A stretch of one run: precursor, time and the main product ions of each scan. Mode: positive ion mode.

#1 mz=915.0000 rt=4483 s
898.1295 | 1000 / 897.0559 | 625 / 880.0684 | 138 / 615.5979 | 98 / 854.8827 | 71 / 632.6036 | 66 / 590.7643 | 64 / 631.6827 | 57 / 657.7311 | 55 / 899.0804 | 55 / 856.1544 | 54 / 603.4498 | 53 / 857.0868 | 49 / 817.0957 | 49 / 879.0632 | 49 / 629.7078 | 45 / 617.7524 | 45 / 589.5343 | 43

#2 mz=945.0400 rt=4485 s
928.0751 | 1000 / 926.9885 | 531 / 645.7344 | 64 / 910.2122 | 64 / 885.9993 | 62 / 887.1205 | 50 / 631.6316 | 33 / 617.7524 | 32 / 884.5078 | 31 / 643.6587 | 28 / 677.9215 | 28 / 662.7994 | 25 / 661.8528 | 25 / 604.8265 | 24 / 885.1453 | 23 / 909.2833 | 23 / 899.2649 | 22 / 644.9242 | 22

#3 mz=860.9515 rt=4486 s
843.9570 | 1000 / 842.9347 | 396 / 561.5906 | 83 / 800.7491 | 65 / 589.6711 | 59 / 814.9424 | 56 / 563.6638 | 42 / 604.6403 | 39 / 575.5774 | 39 / 844.7191 | 38 / 183.9677 | 38 / 580.7576 | 37 / 603.7018 | 36 / 578.7404 | 35 / 824.8071 | 34 / 801.7888 | 33 / 622.8433 | 31 / 576.6736 | 31

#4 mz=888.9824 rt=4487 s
872.0276 | 1000 / 871.1416 | 873 / 589.6237 | 726 / 603.6137 | 392 / 828.8878 | 137 / 844.9700 | 124 / 591.6991 | 121 / 548.7867 | 103 / 870.3782 | 98 / 576.7764 | 96 / 604.8276 | 91 / 829.8206 | 86 / 617.6800 | 82 / 577.5665 | 81 / 872.8080 | 70 / 575.6082 | 68 / 590.7615 | 68 / 605.6864 | 64

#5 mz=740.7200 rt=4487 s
609.6730 | 1000 / 608.6675 | 169 / 132.1381 | 146 / 133.1416 | 22

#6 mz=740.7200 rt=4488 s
609.7685 | 1000 / 608.7786 | 167 / 722.6714 | 74 / 723.6104 | 36 / 599.5341 | 29

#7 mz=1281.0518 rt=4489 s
1263.4952 | 1000 / 1262.7358 | 352 / 1028.9443 | 345 / 694.7682 | 237 / 1221.3478 | 197 / 1041.2269 | 176 / 1151.4640 | 163 / 1013.1254 | 147 / 1029.8911 | 139 / 1026.9355 | 139 / 1223.5599 | 130 / 1068.8635 | 121 / 1251.6890 | 114 / 1025.5797 | 99 / 1246.6019 | 97 / 1028.0739 | 97 / 1220.6339 | 92 / 972.9011 | 89

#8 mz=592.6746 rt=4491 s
592.6744 | 1000 / 591.6631 | 200 / 592.3876 | 6 / 592.4720 | 6 / 592.8262 | 6 / 592.5023 | 5 / 592.9056 | 5 / 592.8582 | 5

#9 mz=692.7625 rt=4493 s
328.4005 | 1000 / 370.4589 | 180 / 674.7801 | 149 / 538.7103 | 143 / 412.5087 | 89 / 675.7921 | 86 / 329.0082 | 60 / 282.3132 | 44 / 286.3439 | 29 / 604.7264 | 27 / 338.4122 | 21 / 492.5994 | 21

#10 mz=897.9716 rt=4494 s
880.0360 | 1000 / 880.9985 | 176 / 827.9894 | 136 / 871.0966 | 124 / 799.8820 | 124 / 814.0598 | 113 / 673.9045 | 106 / 842.0547 | 98 / 743.9235 | 91 / 772.0298 | 89 / 715.9448 | 87 / 659.8149 | 82 / 881.7234 | 77 / 645.7047 | 77 / 824.0413 | 76 / 687.7479 | 73 / 786.0679 | 72 / 547.8429 | 72

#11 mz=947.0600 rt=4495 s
930.0804 | 1000 / 947.0654 | 553 / 929.1960 | 553 / 647.7674 | 104 / 673.7978 | 78 / 928.3251 | 75 / 886.8949 | 73 / 368.4531 | 63 / 910.9191 | 58 / 603.7260 | 48 / 577.7246 | 46 / 912.1621 | 44 / 887.8773 | 39 / 930.7983 | 35 / 645.7781 | 35 / 884.8942 | 33 / 675.8298 | 31 / 937.5109 | 28

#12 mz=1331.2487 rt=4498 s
1314.4893 | 1000 / 885.9962 | 151 / 1158.3702 | 146 / 681.6542 | 95 / 637.7366 | 89 / 743.7463 | 84 / 611.4855 | 77 / 667.6605 | 76 / 665.7413 | 75 / 365.4372 | 72 / 1313.5746 | 66 / 1036.2227 | 64 / 559.6796 | 58 / 749.9525 | 57 / 517.6262 | 53 / 613.8035 | 50 / 862.0161 | 48 / 1022.2014 | 48

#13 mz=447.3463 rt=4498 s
289.1253 | 1000 / 141.0442 | 773 / 307.1563 | 381 / 85.0859 | 199 / 99.0833 | 187 / 148.9570 | 63 / 287.9616 | 46 / 429.3843 | 41 / 431.2539 | 25 / 387.3360 | 23 / 166.9412 | 22

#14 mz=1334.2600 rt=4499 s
1317.5054 | 1000 / 1316.5426 | 253 / 1315.8760 | 178 / 1275.5531 | 169 / 1274.5059 | 141 / 1304.4316 | 98 / 1235.3309 | 85 / 1276.7244 | 84 / 683.3939 | 73 / 1055.4177 | 73 / 598.7057 | 70 / 1161.1788 | 66 / 1139.4801 | 63 / 340.3700 | 59 / 1219.9442 | 56 / 1058.3833 | 54 / 546.6796 | 53 / 1167.2206 | 50

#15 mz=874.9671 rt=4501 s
575.5857 | 1000 / 857.9763 | 702 / 603.6214 | 523 / 577.5838 | 318 / 857.0195 | 305 / 601.6852 | 218 / 605.5894 | 81 / 549.6036 | 56 / 576.3411 | 49 / 562.7169 | 43 / 839.8439 | 41 / 689.9088 | 38 / 590.7475 | 37 / 573.6810 | 35 / 551.6740 | 34 / 563.7595 | 33 / 618.7488 | 30 / 604.6354 | 25

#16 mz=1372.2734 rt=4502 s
784.7524 | 1000 / 1355.5452 | 900 / 785.7761 | 785 / 1313.2668 | 199 / 812.8311 | 187 / 786.6730 | 154 / 1304.3918 | 128 / 1315.6426 | 116 / 742.6371 | 114 / 1004.9257 | 111 / 1354.5266 | 104 / 1049.2092 | 94 / 826.8228 | 91 / 762.7809 | 90 / 565.9211 | 89 / 1243.3137 | 80 / 1212.2155 | 76 / 1314.6812 | 73

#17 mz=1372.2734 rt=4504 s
1354.3756 | 1000 / 784.8711 | 950 / 785.8522 | 682 / 1312.4938 | 382 / 757.6102 | 248 / 1314.0988 | 210 / 1090.0273 | 200 / 686.9526 | 165 / 1302.3386 | 150 / 783.9052 | 133 / 742.7131 | 130 / 1275.6035 | 127 / 761.8761 | 123 / 1336.2552 | 122 / 743.7871 | 119 / 1276.6611 | 117 / 573.7682 | 115 / 1329.0872 | 113

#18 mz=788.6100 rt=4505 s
184.0567 | 1000 / 603.6017 | 182 / 770.8955 | 149 / 770.0355 | 62 / 185.0680 | 50 / 771.7855 | 50 / 730.7350 | 43 / 728.7924 | 42

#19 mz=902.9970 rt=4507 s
603.6230 | 1000 / 886.0656 | 627 / 885.1169 | 370 / 590.7506 | 135 / 646.9023 | 70 / 591.7205 | 66 / 577.5531 | 52 / 629.6182 | 51 / 605.6306 | 44 / 601.6991 | 41 / 602.9514 | 35 / 604.5602 | 29 / 647.8314 | 25 / 886.8271 | 20

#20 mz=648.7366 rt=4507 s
648.7360 | 1000 / 647.7256 | 254 / 648.5076 | 7 / 649.0018 | 6 / 648.9514 | 6

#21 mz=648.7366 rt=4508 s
630.8173 | 1000

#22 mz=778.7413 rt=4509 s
760.8842 | 1000 / 743.8121 | 742 / 761.7673 | 626 / 369.3123 | 442 / 760.1941 | 244 / 718.5321 | 181 / 742.7993 | 160 / 654.7942 | 147 / 735.6792 | 133 / 720.6315 | 104 / 690.7045 | 95 / 717.7710 | 93 / 719.4086 | 88 / 637.5880 | 87 / 702.6810 | 82 / 390.2512 | 80 / 736.7117 | 76 / 734.6882 | 75

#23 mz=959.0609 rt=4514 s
942.0782 | 1000 / 659.7429 | 539 / 941.1644 | 349 / 631.7776 | 278 / 603.6168 | 224 / 657.8079 | 184 / 924.1453 | 137 / 940.4215 | 117 / 633.8586 | 97 / 659.0404 | 81 / 899.0624 | 66 / 605.7477 | 62 / 575.7290 | 61 / 687.9175 | 45 / 923.1031 | 42 / 590.7450 | 37 / 660.8046 | 35 / 661.7264 | 34

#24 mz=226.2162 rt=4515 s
167.1593 | 1000 / 86.1206 | 263 / 208.1875 | 259 / 166.1487 | 220 / 209.1341 | 151 / 150.1756 | 146 / 100.1302 | 138 / 141.1409 | 122 / 184.1498 | 80 / 168.0287 | 50 / 183.2075 | 33 / 114.0428 | 30 / 198.1386 | 29 / 207.2550 | 29 / 185.0269 | 25 / 169.0447 | 25 / 136.1566 | 23 / 155.1829 | 20

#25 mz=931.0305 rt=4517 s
914.0978 | 1000 / 631.6882 | 836 / 913.1498 | 588 / 603.6621 | 314 / 629.6815 | 313 / 605.6641 | 250 / 618.8352 | 182 / 619.8425 | 114 / 646.8834 | 101 / 630.6796 | 69 / 604.7716 | 52 / 647.8279 | 50 / 895.9020 | 47 / 607.7167 | 45 / 606.6736 | 43 / 633.7863 | 37 / 657.8301 | 34 / 590.8459 | 30

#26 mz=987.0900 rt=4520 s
970.1173 | 1000 / 969.2487 | 535 / 687.7367 | 405 / 603.6249 | 232 / 952.1427 | 124 / 659.7637 | 90 / 950.9496 | 82 / 968.4163 | 70 / 929.1249 | 65 / 631.6563 | 57 / 926.9690 | 44 / 912.8939 | 43 / 927.7251 | 43 / 686.7434 | 34 / 941.7656 | 34 / 970.9056 | 33 / 685.6777 | 30 / 688.8610 | 30

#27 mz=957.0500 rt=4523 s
940.0433 | 1000 / 939.0214 | 379 / 657.6836 | 335 / 921.9919 | 194 / 629.6748 | 176 / 631.6713 | 175 / 655.7877 | 155 / 605.5965 | 145 / 603.6806 | 112 / 633.8568 | 60 / 659.8961 | 58 / 940.8905 | 53 / 921.1244 | 51 / 859.1722 | 49 / 656.6938 | 41 / 897.8818 | 40 / 632.7346 | 38 / 898.8259 | 30

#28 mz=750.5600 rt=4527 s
707.5997 | 1000 / 732.8781 | 886 / 390.2727 | 770 / 732.1340 | 507 / 301.3439 | 399 / 690.6450 | 258 / 361.2700 | 252 / 626.6558 | 182 / 609.6398 | 169 / 412.2801 | 154 / 733.6453 | 148 / 302.3445 | 146 / 704.6891 | 126 / 619.7520 | 118 / 692.2010 | 114 / 364.2715 | 110 / 705.7922 | 110 / 689.8582 | 99

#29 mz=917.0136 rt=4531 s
900.0598 | 1000 / 898.9568 | 631 / 617.5228 | 372 / 603.6516 | 222 / 631.7706 | 111 / 881.3623 | 104 / 605.8478 | 104 / 576.8026 | 70 / 618.6035 | 62 / 604.6622 | 58 / 872.9271 | 52 / 857.1398 | 51 / 619.6249 | 50 / 858.9824 | 48 / 871.0378 | 48 / 858.1990 | 46 / 356.1257 | 43 / 577.7677 | 43

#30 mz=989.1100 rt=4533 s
972.1086 | 1000 / 971.0914 | 438 / 689.7300 | 189 / 605.6776 | 99 / 970.0837 | 87 / 928.9998 | 76 / 688.7426 | 70 / 952.9589 | 55 / 687.7817 | 55 / 715.7919 | 46 / 972.8759 | 43 / 577.7353 | 42 / 929.9053 | 41 / 633.7516 | 40 / 603.6968 | 37 / 931.1619 | 29 / 604.6298 | 25 / 576.9368 | 24

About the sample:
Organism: Homo sapiens
Mass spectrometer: LTQ Orbitrap Velos
Preparation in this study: MPLEx chloroform/methanol extraction of cells; lipid (organic) phase dried and analysed by reversed-phase LC-MS/MS on LTQ Orbitrap Velos, positive mode, HSS T3 column.
Method: lipidomics, positive mode, LC-MS/MS, LTQ Orbitrap Velos
Extract: MPLEx chloroform/methanol, lipid phase
Material: primary human airway epithelial cells
Treatment: icMERS-CoV infection
Time: 0 h
Study: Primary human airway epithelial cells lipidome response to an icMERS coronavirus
